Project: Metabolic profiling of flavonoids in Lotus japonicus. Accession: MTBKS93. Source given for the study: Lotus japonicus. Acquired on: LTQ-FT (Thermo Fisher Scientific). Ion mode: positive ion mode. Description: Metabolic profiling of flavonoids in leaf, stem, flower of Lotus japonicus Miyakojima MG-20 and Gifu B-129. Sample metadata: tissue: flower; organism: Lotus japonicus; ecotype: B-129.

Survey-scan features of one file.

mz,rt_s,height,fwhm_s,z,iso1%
449.110,1616,9.6e4,60,-,-
376.162,1616,6.9e4,8,1,14
381.117,1617,5.6e4,9,1,18
261.132,1617,3.5e4,14,-,-
376.034,1617,2.9e4,64,-,-
250.210,1618,4.3e4,9,-,-
271.185,1619,2.3e4,14,-,-
252.218,1622,5.8e4,6,-,-
337.104,1622,2.6e4,21,-,-
883.213,1623,5.6e4,13,1,53
505.363,1625,4.9e4,27,1,30
763.210,1625,3.3e4,7,1,34
467.120,1626,7.0e4,9,1,20
261.132,1626,4.0e4,6,-,-
489.103,1626,3.8e4,10,-,-
305.067,1626,2.9e4,7,-,-
271.185,1626,2.4e4,15,-,-
484.147,1628,2.7e4,8,-,-
261.132,1630,3.6e4,6,1,15
513.220,1631,7.7e4,8,1,19
344.135,1632,3.9e4,4,-,-
376.034,1634,2.5e4,11,-,-
349.091,1636,5.1e4,9,-,-
344.229,1636,5.0e4,31,-,-
344.135,1637,1.1e5,7,1,16
250.210,1640,4.5e4,21,-,-
597.148,1640,4.0e4,8,1,25
300.203,1640,2.6e4,10,-,-
800.227,1640,2.6e4,6,1,45
694.199,1640,2.3e4,7,-,-
689.244,1641,4.4e4,8,1,31
284.208,1641,3.0e4,43,-,-
755.134,1642,4.5e4,11,-,-
305.158,1642,3.5e4,11,-,-
406.184,1642,3.0e4,10,-,-
328.234,1642,2.9e4,4,-,-
363.136,1642,2.8e4,11,-,-
389.157,1643,1.4e5,9,1,16
411.139,1643,1.1e5,10,1,16
753.137,1643,8.0e4,10,-,-
735.188,1643,3.3e4,10,-,-
594.170,1644,8.2e4,8,1,24
252.218,1644,6.3e4,18,-,-
964.277,1644,5.7e4,9,1,51
710.197,1644,4.0e4,8,2,72
959.321,1644,3.8e4,8,1,45
751.275,1644,3.7e4,10,1,30
384.071,1644,3.6e4,10,-,-
954.394,1645,4.5e4,13,1,55
757.132,1645,3.0e4,9,-,-
627.159,1645,2.9e4,8,-,-
482.088,1645,2.8e4,13,-,-
469.356,1646,8.4e4,33,1,28
537.643,1646,5.1e4,9,2,46
982.975,1646,3.6e4,13,2,91
745.143,1646,3.2e4,11,-,-
391.173,1646,3.0e4,11,-,-
376.034,1646,2.9e4,20,-,-
451.052,1646,2.4e4,12,-,-
754.141,1646,2.3e4,9,-,-
365.088,1647,4.5e4,11,-,-
449.055,1647,4.0e4,15,-,-
261.132,1647,3.9e4,21,-,-
490.082,1647,3.1e4,13,-,-
272.193,1648,6.7e4,7,-,-
250.210,1648,5.2e4,14,-,-
619.167,1648,3.1e4,13,-,-
260.114,1649,2.4e4,50,-,-
367.198,1650,4.8e4,7,1,15
328.234,1652,2.9e4,6,-,-
633.146,1653,3.5e4,7,-,-
381.134,1655,7.7e4,10,1,15
305.158,1655,3.6e4,10,-,-
386.090,1657,6.6e4,10,1,15
403.198,1658,7.0e4,8,1,21
261.132,1658,4.4e4,9,-,-
305.158,1658,3.6e4,8,-,-
328.234,1658,2.7e4,19,-,-
505.364,1659,4.8e4,20,-,-
300.203,1660,2.6e4,10,-,-
252.218,1661,5.6e4,4,1,16
919.278,1661,2.5e4,8,1,46
795.200,1662,1.4e5,9,1,38
344.229,1662,4.2e4,64,-,-
792.192,1662,2.5e4,7,2,74
386.609,1663,5.7e4,7,2,25
386.612,1663,4.3e4,7,2,33
476.179,1664,9.2e4,10,1,23
264.145,1664,5.3e4,3,-,-
295.268,1664,4.2e4,18,-,-
481.134,1665,6.2e4,10,1,21
252.218,1665,5.9e4,4,-,-
261.132,1665,4.0e4,14,-,-
376.034,1665,2.5e4,7,1,20
250.210,1666,5.0e4,19,-,-
286.127,1666,3.7e4,4,-,-
265.149,1667,3.5e4,4,-,-
385.149,1668,3.0e4,8,-,-
363.167,1668,2.5e4,8,-,-
286.127,1669,1.4e5,4,-,-
